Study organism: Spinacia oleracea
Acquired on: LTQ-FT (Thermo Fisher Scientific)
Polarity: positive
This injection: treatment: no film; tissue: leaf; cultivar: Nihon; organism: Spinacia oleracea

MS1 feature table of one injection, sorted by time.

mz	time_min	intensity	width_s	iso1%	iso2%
552.816	50.03	1.0e4	8	-	-
856.527	50.06	1.3e4	97	-	-
236.184	50.09	2.1e4	19	-	-
614.271	50.09	1.2e4	15	-	-
308.001	50.12	2.4e4	8	-	-
309.998	50.19	2.6e4	21	-	-
921.363	50.19	8.9e3	16	-	-
1382.036	50.19	8.3e3	35	-	-
789.761	50.22	1.2e4	21	-	-
740.525	50.22	1.1e4	99	50	-
583.416	50.22	1.0e4	14	45	-
308.001	50.29	2.4e4	8	-	-
552.853	50.29	1.3e4	21	-	-
425.273	50.29	8.4e3	15	-	-
691.062	50.32	1.6e4	13	-	-
614.279	50.32	1.4e4	19	-	-
460.712	50.32	8.4e3	29	-	-
502.594	50.32	8.4e3	29	-	-
789.781	50.38	1.1e4	21	-	-
541.283	50.38	1.0e4	42	-	-
394.897	50.38	9.7e3	29	-	-
1382.077	50.38	8.7e3	11	-	-
921.405	50.38	8.2e3	15	-	-
552.859	50.41	9.8e3	6	-	-
309.998	50.51	3.2e4	29	-	-
308.001	50.51	3.2e4	42	-	-
614.260	50.51	1.8e4	19	-	-
691.043	50.51	1.7e4	15	-	-
873.776	50.51	1.5e4	181	32	-
789.759	50.51	1.4e4	15	-	-
502.580	50.51	1.3e4	13	-	-
460.699	50.51	1.2e4	9	-	-
425.262	50.51	1.1e4	15	-	-
607.267	50.51	9.8e3	154	48	-
1121.646	50.51	8.2e3	122	98	-
382.030	50.54	9.2e3	27	-	-
1098.888	50.54	8.1e3	13	-	-
619.437	50.57	2.1e4	11	49	-
1083.690	50.57	2.0e4	275	-	-
311.995	50.57	1.0e4	68	-	-
381.036	50.57	8.9e3	114	-	-
716.231	50.57	8.4e3	13	30	40
702.216	50.63	2.3e4	23	47	33
394.872	50.63	1.1e4	11	-	-
667.178	50.67	9.4e3	27	39	-
691.065	50.67	8.8e3	8	-	-
691.031	50.70	1.5e4	25	-	-
614.252	50.70	1.5e4	23	-	-
789.747	50.70	1.2e4	21	-	-
425.256	50.70	9.1e3	23	-	-
502.572	50.73	1.0e4	25	-	-
394.879	50.73	8.7e3	11	-	-
1385.829	50.76	8.1e3	42	103	56
794.580	50.79	3.1e4	36	56	15
615.500	50.79	1.8e4	34	45	-
1084.693	50.82	1.4e4	202	-	-
552.811	50.82	9.3e3	10	-	-
777.554	50.86	1.0e4	33	-	-
460.699	50.86	9.2e3	19	-	-
1100.715	50.86	8.9e3	193	-	-
614.260	50.89	1.6e4	19	-	-
789.756	50.89	1.2e4	13	-	-
502.579	50.89	9.6e3	10	-	-
425.246	50.92	8.0e3	21	-	-
541.282	50.95	1.0e4	12	-	-
236.183	50.95	1.0e4	15	-	-
394.874	50.99	8.7e3	30	-	-
691.014	51.02	1.5e4	17	-	-
614.240	51.05	1.5e4	20	-	-
1200.769	51.05	9.4e3	123	-	-
236.184	51.08	2.3e4	28	12	-
618.430	51.08	1.0e4	14	-	-
617.421	51.11	1.1e4	13	-	-
601.427	51.11	1.1e4	13	40	-
308.001	51.17	2.8e4	11	18	-
350.118	51.17	1.4e4	132	-	-
921.357	51.17	1.0e4	26	-	-
541.281	51.20	8.3e3	24	-	-
236.184	51.22	2.1e4	15	-	-
789.758	51.22	1.1e4	17	-	-
1218.780	51.25	9.3e3	128	-	-
841.467	51.25	8.1e3	18	-	-
202.435	51.28	1.6e4	20	29	-
691.025	51.28	1.5e4	20	-	-
614.248	51.28	1.4e4	20	-	-
552.828	51.28	1.3e4	15	-	-
1216.574	51.28	1.1e4	20	-	-
394.881	51.28	1.0e4	17	-	-
502.570	51.28	9.8e3	20	-	-
425.255	51.28	9.1e3	22	-	-
607.277	51.31	2.7e4	22	37	-
303.646	51.31	1.7e4	18	26	-
460.689	51.31	8.5e3	22	-	-
691.010	51.31	8.4e3	12	-	-
1105.618	51.31	8.3e3	21	-	-
303.651	51.31	8.0e3	22	31	-
1213.582	51.31	7.9e3	15	88	-
732.564	51.33	1.1e4	20	47	-
552.817	51.33	9.2e3	7	-	-
691.043	51.39	1.8e4	21	-	-
1105.654	51.39	1.6e4	20	-	-
614.264	51.39	1.6e4	13	-	-
1215.569	51.39	1.0e4	23	-	-
425.266	51.39	9.2e3	8	-	-
789.765	51.42	1.5e4	12	-	-
502.578	51.42	1.1e4	36	-	-
1382.051	51.42	1.1e4	10	-	-
921.377	51.42	1.1e4	37	-	-
585.453	51.42	1.0e4	27	34	-
552.845	51.44	1.2e4	13	-	-
460.707	51.44	8.7e3	8	-	-
425.270	51.44	8.3e3	10	-	-
619.438	51.50	1.1e4	19	56	-
394.889	51.50	1.0e4	20	-	-
541.282	51.50	8.7e3	33	-	-
601.427	51.53	1.4e4	16	38	-
617.421	51.53	1.0e4	21	-	-
614.244	51.55	1.5e4	16	-	-
309.998	51.58	3.3e4	43	-	-
308.001	51.70	3.2e4	24	15	-
855.747	51.70	1.7e4	180	-	-
614.255	51.70	1.6e4	29	-	-
691.033	51.70	1.4e4	48	-	-
552.831	51.70	1.4e4	33	-	-
789.750	51.70	1.2e4	42	-	-
394.884	51.70	1.0e4	34	-	-
425.259	51.73	8.5e3	30	-	-
552.839	51.83	1.4e4	10	-	-
502.582	51.83	1.1e4	10	-	-
394.887	51.83	1.1e4	10	-	-
425.263	51.83	1.1e4	10	-	-
460.701	51.83	9.8e3	10	-	-
792.565	51.83	8.8e3	21	47	-
607.267	51.83	8.5e3	99	-	-
236.184	51.86	2.5e4	30	-	-
1250.796	51.86	8.3e3	63	-	-
1465.028	51.89	1.9e4	179	-	-
1124.626	51.89	1.7e4	250	-	-
882.765	51.89	1.0e4	166	-	-
691.071	51.92	9.8e3	13	-	-
614.286	51.92	9.0e3	11	-	-
872.773	51.96	2.5e4	174	-	-
1126.692	51.99	2.3e4	260	-	-
899.793	51.99	1.8e4	154	-	-
541.282	51.99	1.0e4	15	-	-
614.271	51.99	8.4e3	11	-	-
236.184	52.05	2.3e4	8	-	-
1238.290	52.05	1.1e4	164	85	-
898.790	52.08	2.8e4	194	-	-
1490.041	52.11	1.4e4	204	100	-
811.920	52.15	1.8e4	23	-	-
540.948	52.15	1.5e4	21	-	-
1466.032	52.15	8.9e3	120	-	-
612.210	52.15	8.5e3	52	28	-
614.243	52.18	1.3e4	17	-	-
311.995	52.18	9.3e3	81	-	-
394.873	52.18	8.9e3	17	-	-
881.762	52.21	1.5e4	182	-	-
856.750	52.24	1.1e4	164	-	-
1464.025	52.28	1.8e4	223	-	-
1251.297	52.28	1.0e4	127	-	-
552.857	52.28	9.6e3	12	-	-
614.262	52.31	1.5e4	27	-	-
1088.641	52.31	8.4e3	23	54	-
691.043	52.34	1.5e4	12	-	-
789.761	52.34	1.2e4	27	-	-
425.263	52.34	9.4e3	17	-	-
1492.047	52.34	8.1e3	120	-	-
541.282	52.40	1.1e4	21	-	-
1105.670	52.44	1.6e4	124	-	-
614.271	52.44	1.2e4	16	-	-
552.846	52.44	9.7e3	16	-	-
425.267	52.44	8.4e3	29	-	-
1251.799	52.47	8.6e3	120	-	-
789.778	52.50	8.4e3	14	-	-
394.891	52.54	1.1e4	21	-	-
502.584	52.54	1.0e4	31	-	-
554.177	52.66	1.4e4	11	-	-
607.257	52.66	1.2e4	11	36	-
502.573	52.66	8.2e3	12	-	-
615.500	52.66	8.0e3	21	41	-
394.879	52.70	8.4e3	11	-	-
956.634	52.73	1.5e4	19	66	22
601.427	52.73	1.0e4	19	-	-
691.053	52.76	1.1e4	8	-	-
552.845	52.76	8.4e3	8	-	-
236.184	52.79	2.3e4	21	10	-
552.828	52.82	1.4e4	14	-	-
425.255	52.82	8.5e3	23	-	-
1123.623	52.86	2.5e4	241	-	-
614.250	52.86	1.6e4	14	-	-
691.028	52.86	1.6e4	14	-	-
789.739	52.86	1.2e4	14	-	-
460.690	52.86	9.1e3	17	-	-
1105.614	52.86	8.4e3	18	-	-
1106.674	52.86	8.4e3	195	46	-
897.631	52.89	3.3e4	38	-	-
502.568	52.89	1.1e4	14	-	-
921.353	52.89	8.5e3	16	-	-
1381.999	52.89	8.4e3	18	-	-
